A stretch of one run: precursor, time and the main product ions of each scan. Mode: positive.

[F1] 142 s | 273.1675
	79.054	37.3
	81.070	27.9
	91.055	25.8
	100.931	18.0
	107.089	33.6
	109.063	20.9
	111.045	39.7
	115.055	27.1
	117.070	16.8
	120.039	17.6
	123.079	44.7
	132.897	19.7
	133.077	18.8
	135.120	17.6
	151.112	21.3
	163.112	19.3
	166.131	17.6
	173.099	17.2
	179.072	22.1
	228.106	24.6
	242.157	19.7
	273.167	100.0

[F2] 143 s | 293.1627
	79.055	3.2
	82.040	3.2
	94.041	4.4
	110.036	7.0
	119.036	8.0
	136.064	14.0
	137.047	100.0
	138.048	5.3
	150.054	2.4
	293.163	11.3

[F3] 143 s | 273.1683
	79.055	41.2
	80.065	18.9
	85.027	27.9
	93.072	46.8
	96.091	16.7
	105.044	32.2
	105.070	32.6
	109.064	31.8
	110.068	18.5
	111.043	42.1
	119.065	16.7
	121.064	20.2
	121.099	29.6
	123.083	40.8
	130.069	18.5
	139.082	18.5
	146.978	20.6
	175.107	27.1
	193.129	24.9
	221.114	22.7
	255.119	18.9
	273.172	100.0

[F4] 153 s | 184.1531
	77.002	22.0
	78.095	10.7
	79.021	17.3
	93.058	24.0
	95.047	9.3
	97.967	35.3
	105.042	18.0
	105.072	22.0
	113.028	22.0
	119.086	39.3
	123.080	56.0
	125.095	27.3
	129.074	20.7
	135.968	19.3
	141.068	16.7
	153.072	21.3
	156.116	32.0
	156.141	58.7
	166.966	12.0
	184.152	100.0

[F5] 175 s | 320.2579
	91.054	21.8
	102.093	27.1
	121.103	18.6
	123.011	13.9
	124.994	13.9
	125.099	21.8
	129.056	12.5
	130.082	13.9
	148.997	13.9
	163.035	14.6
	174.932	14.3
	184.074	22.5
	185.084	12.1
	201.937	14.6
	208.002	14.6
	221.048	15.7
	227.957	17.5
	229.071	15.4
	254.211	12.5
	256.030	12.5
	302.245	13.9
	320.260	100.0

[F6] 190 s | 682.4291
	86.096	24.6
	125.000	27.0
	184.075	100.0
	185.078	6.3
	186.081	2.2
	680.421	3.1
	682.419	2.1

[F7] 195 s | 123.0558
	78.034	30.6
	80.049	35.7
	96.043	38.7
	107.062	9.6
	123.058	100.0

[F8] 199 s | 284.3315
	79.056	7.1
	83.086	8.2
	93.069	4.2
	97.099	7.1
	117.961	7.5
	118.921	4.2
	120.056	7.5
	121.105	8.2
	142.977	7.1
	146.059	6.9
	151.039	5.8
	155.022	7.7
	171.072	5.5
	190.961	8.9
	211.149	9.5
	240.134	7.5
	241.110	4.6
	247.246	9.3
	284.332	100.0

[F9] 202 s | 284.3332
	80.047	10.4
	84.077	4.8
	86.098	14.5
	105.051	17.3
	111.081	9.6
	112.115	14.1
	154.059	10.0
	157.099	12.5
	173.927	18.5
	174.964	10.0
	184.117	15.7
	210.963	10.0
	212.883	13.3
	228.891	8.8
	228.994	17.3
	230.100	13.3
	242.247	26.1
	243.254	18.5
	244.244	12.9
	254.094	11.2
	254.175	12.0
	284.330	100.0

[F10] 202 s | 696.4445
	81.034	2.8
	86.097	26.0
	98.985	2.1
	104.108	3.3
	125.001	17.8
	184.075	100.0
	185.078	4.9

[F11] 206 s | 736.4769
	86.096	29.1
	125.000	18.2
	184.075	100.0
	185.076	5.7

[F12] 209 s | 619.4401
	86.097	36.2
	98.984	4.0
	125.000	32.3
	166.059	2.1
	184.075	100.0
	185.076	5.2
	619.440	80.5

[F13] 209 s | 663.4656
	79.054	2.0
	81.034	2.1
	85.103	2.6
	86.096	26.3
	98.985	4.0
	104.108	2.3
	125.000	22.0
	184.074	100.0
	185.080	3.5
	341.313	3.3
	660.436	2.1
	663.467	33.3

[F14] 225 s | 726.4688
	86.096	31.0
	125.001	25.1
	184.074	100.0
	185.077	5.9
	726.465	2.3

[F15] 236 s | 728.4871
	86.096	28.6
	104.108	2.7
	125.001	18.8
	184.074	100.0
	185.076	4.7
	728.486	2.4

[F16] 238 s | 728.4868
	86.097	22.0
	104.108	3.0
	125.001	16.7
	184.075	100.0
	185.077	4.6
	728.485	7.1

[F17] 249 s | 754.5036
	86.097	27.9
	104.107	2.2
	125.000	16.2
	184.074	100.0
	185.077	6.8
	754.500	3.3

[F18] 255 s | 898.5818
	86.097	16.3
	125.000	12.0
	184.074	100.0
	185.078	5.8
	898.582	2.5

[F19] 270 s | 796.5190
	81.070	2.5
	86.097	22.9
	91.055	2.5
	125.000	18.4
	184.074	100.0
	185.078	7.5
	186.079	3.8

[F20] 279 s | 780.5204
	79.054	2.5
	81.070	3.6
	86.096	18.7
	91.054	4.7
	93.069	3.0
	95.086	3.7
	98.985	2.7
	117.072	2.1
	125.000	17.9
	131.087	2.3
	143.086	2.2
	184.075	100.0
	185.078	6.0
	621.495	2.2

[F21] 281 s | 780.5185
	79.055	3.6
	81.071	4.1
	86.097	21.5
	91.054	4.1
	93.070	3.9
	95.086	2.3
	104.107	2.6
	105.070	3.1
	117.072	2.9
	125.000	18.6
	131.087	2.2
	184.074	100.0
	185.078	6.2

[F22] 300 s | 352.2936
	77.041	4.1
	79.053	3.9
	82.064	29.1
	86.096	41.7
	91.054	6.6
	95.050	4.5
	96.078	8.6
	97.101	3.6
	98.983	24.0
	110.099	4.0
	116.989	4.5
	125.000	72.3
	148.089	4.0
	181.168	4.3
	183.169	3.7
	184.074	100.0
	262.268	3.9
	264.271	41.2
	265.272	12.3
	310.317	3.7
	312.338	5.2
	350.337	5.2

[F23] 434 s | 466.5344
	81.071	7.3
	102.089	6.3
	125.004	9.9
	127.076	7.6
	211.990	5.7
	214.219	7.6
	215.220	6.5
	242.247	6.9
	259.185	5.0
	271.311	3.4
	286.216	5.5
	326.097	6.3
	352.298	3.8
	454.405	14.3
	464.481	3.6
	466.536	100.0

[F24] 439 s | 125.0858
	81.070	15.2
	82.050	32.4
	83.060	100.0
	125.087	58.1

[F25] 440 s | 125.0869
	81.053	39.0
	83.059	48.8
	84.039	31.7
	107.062	35.4
	108.049	19.5
	125.084	100.0

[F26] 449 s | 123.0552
	80.050	57.7
	83.060	18.8
	105.042	23.5
	107.057	16.1
	123.053	100.0

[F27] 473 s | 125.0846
	83.061	100.0
	84.044	7.6
	123.087	20.2
	125.086	61.2

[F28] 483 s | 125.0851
	81.054	46.7
	82.029	13.2
	83.060	90.3
	84.043	25.9
	107.062	13.2
	125.088	100.0

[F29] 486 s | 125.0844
	82.056	22.6
	83.060	47.4
	84.044	17.4
	125.086	100.0

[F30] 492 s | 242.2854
	94.051	65.8
	111.061	41.5
	129.047	26.8
	131.045	51.2
	159.073	75.6
	172.098	100.0

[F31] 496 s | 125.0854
	79.032	17.7
	80.058	13.3
	81.054	9.4
	83.061	100.0
	84.046	9.8
	97.044	14.1
	107.060	13.3
	125.085	81.9

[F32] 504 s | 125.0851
	83.061	44.4
	84.053	35.3
	107.061	22.4
	110.954	6.5
	125.086	100.0

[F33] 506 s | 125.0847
	80.049	11.5
	83.059	62.7
	107.061	40.4
	125.087	100.0

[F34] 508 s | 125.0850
	83.061	100.0
	84.056	23.2
	125.084	78.1

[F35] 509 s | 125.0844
	83.060	100.0
	108.056	11.5
	109.076	14.7

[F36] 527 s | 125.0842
	83.059	21.4
	84.079	9.0
	107.062	11.0
	108.047	33.8
	116.973	100.0
	125.086	56.5

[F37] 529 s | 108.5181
	74.940	19.2
	85.939	12.5
	97.009	100.0
	97.998	11.5
	101.953	14.1
	106.016	59.9
	107.015	15.7

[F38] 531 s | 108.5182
	74.938	19.6
	83.994	12.5
	88.004	4.7
	89.003	11.3
	92.946	7.4
	93.061	10.7
	97.010	43.3
	98.006	9.5
	104.954	9.5
	106.016	100.0
	107.013	8.0

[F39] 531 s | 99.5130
	75.935	12.5
	79.000	50.0
	88.003	71.9
	92.949	64.8
	93.945	25.0
	94.947	18.8
	96.942	29.7
	97.011	100.0

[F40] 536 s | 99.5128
	74.937	17.7
	85.000	11.5
	85.949	7.1
	88.004	22.6
	90.950	7.9
	92.948	7.9
	96.009	10.1
	96.946	9.1
	97.010	100.0
	98.011	11.8

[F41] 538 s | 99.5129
	80.114	10.7
	87.007	13.3
	88.002	40.0
	92.947	12.0
	97.010	100.0
	98.009	47.1

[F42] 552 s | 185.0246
	77.037	8.9
	83.061	8.0
	84.959	37.0
	95.955	12.2
	96.089	9.2
	100.995	10.7
	101.951	25.1
	102.957	37.6
	109.957	13.1
	116.973	100.0
	116.999	8.9
	117.975	13.1
	118.946	14.4
	118.967	8.6
	127.975	9.8
	134.017	11.0
	142.999	12.8
	148.964	11.0
	149.989	10.7
	161.021	10.1
	165.114	8.3
	170.031	16.8

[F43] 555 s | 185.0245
	84.960	60.1
	95.952	4.5
	101.951	9.7
	110.965	13.3
	116.002	23.7
	116.971	100.0
	117.980	7.8
	120.058	8.1
	120.961	9.4
	120.982	20.1
	131.973	10.7
	132.974	11.7
	142.959	9.1
	153.959	8.8
	155.084	10.4
	168.972	6.5
	173.991	7.5
	174.906	12.0
	181.918	10.7

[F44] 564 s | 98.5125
	87.005	100.0
	90.947	10.5
	96.011	18.0

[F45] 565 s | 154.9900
	84.961	16.5
	90.948	100.0
	94.895	11.0
	98.071	5.5
	100.942	18.7
	102.971	8.1
	103.952	8.1
	108.959	11.7
	110.956	7.7
	113.964	14.6
	126.935	8.8
	135.924	11.7
	145.985	13.2
	153.066	12.8

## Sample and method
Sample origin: Mus musculus
MS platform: maXis
Health: uninfected control
Material: heart tissue
Data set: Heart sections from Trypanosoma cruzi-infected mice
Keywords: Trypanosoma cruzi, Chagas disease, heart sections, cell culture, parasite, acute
